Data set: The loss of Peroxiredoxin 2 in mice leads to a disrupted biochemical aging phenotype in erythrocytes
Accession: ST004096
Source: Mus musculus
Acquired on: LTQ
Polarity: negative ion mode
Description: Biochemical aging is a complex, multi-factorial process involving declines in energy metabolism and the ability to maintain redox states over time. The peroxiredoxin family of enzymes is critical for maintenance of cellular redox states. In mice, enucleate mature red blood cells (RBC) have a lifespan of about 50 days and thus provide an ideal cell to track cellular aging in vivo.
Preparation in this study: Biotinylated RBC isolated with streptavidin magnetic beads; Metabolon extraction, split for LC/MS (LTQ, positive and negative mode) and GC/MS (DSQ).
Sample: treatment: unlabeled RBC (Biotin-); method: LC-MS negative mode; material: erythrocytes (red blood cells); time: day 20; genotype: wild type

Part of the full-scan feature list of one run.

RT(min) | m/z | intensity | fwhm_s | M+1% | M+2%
6.06 | 278.3 | 1.4e4 | 8 | - | -
6.07 | 261.3 | 1.4e4 | 2 | - | -
6.08 | 831.1 | 3.0e4 | 8 | - | -
6.08 | 791.5 | 1.4e4 | 21 | - | -
6.08 | 858.1 | 1.9e4 | 3 | - | -
6.08 | 835.8 | 1.7e4 | 3 | - | -
6.08 | 595.9 | 1.5e4 | 3 | 35 | -
6.09 | 396.8 | 1.8e4 | 3 | - | -
6.09 | 692.3 | 1.4e4 | 5 | 41 | -
6.10 | 833.2 | 1.4e5 | 14 | - | -
6.11 | 517.5 | 1.8e4 | 37 | - | -
6.11 | 857.8 | 1.6e4 | 4 | - | -
6.12 | 173.0 | 7.2e4 | 34 | - | -
6.12 | 106.2 | 3.8e4 | 3 | - | -
6.13 | 790.6 | 2.4e4 | 33 | - | -
6.13 | 660.7 | 1.4e4 | 26 | - | -
6.13 | 884.0 | 2.6e4 | 14 | - | -
6.13 | 817.5 | 1.8e4 | 5 | - | -
6.14 | 832.0 | 3.2e5 | 12 | - | -
6.14 | 762.5 | 1.7e4 | 9 | - | -
6.15 | 834.6 | 2.7e4 | 4 | - | -
6.15 | 179.1 | 2.0e4 | 54 | - | -
6.15 | 834.2 | 4.6e4 | 11 | 35 | -
6.15 | 161.1 | 1.8e4 | 48 | - | -
6.16 | 885.9 | 1.4e4 | 2 | - | -
6.17 | 164.1 | 2.1e4 | 51 | - | -
6.17 | 316.6 | 1.5e4 | 21 | - | -
6.18 | 835.9 | 1.6e4 | 2 | - | -
6.18 | 818.2 | 1.2e5 | 14 | - | -
6.18 | 399.0 | 1.7e4 | 3 | - | -
6.18 | 792.5 | 1.3e4 | 7 | - | -
6.19 | 183.2 | 2.3e4 | 53 | - | -
6.19 | 636.8 | 1.4e4 | 18 | - | -
6.20 | 465.3 | 8.7e4 | 3 | 32 | 11
6.20 | 526.8 | 2.2e4 | 3 | 37 | -
6.20 | 228.5 | 1.4e4 | 3 | - | -
6.21 | 819.2 | 6.2e4 | 11 | - | -
6.22 | 835.0 | 2.0e4 | 3 | 80 | -
6.23 | 106.8 | 8.9e4 | 19 | - | -
6.23 | 186.1 | 4.2e4 | 48 | - | -
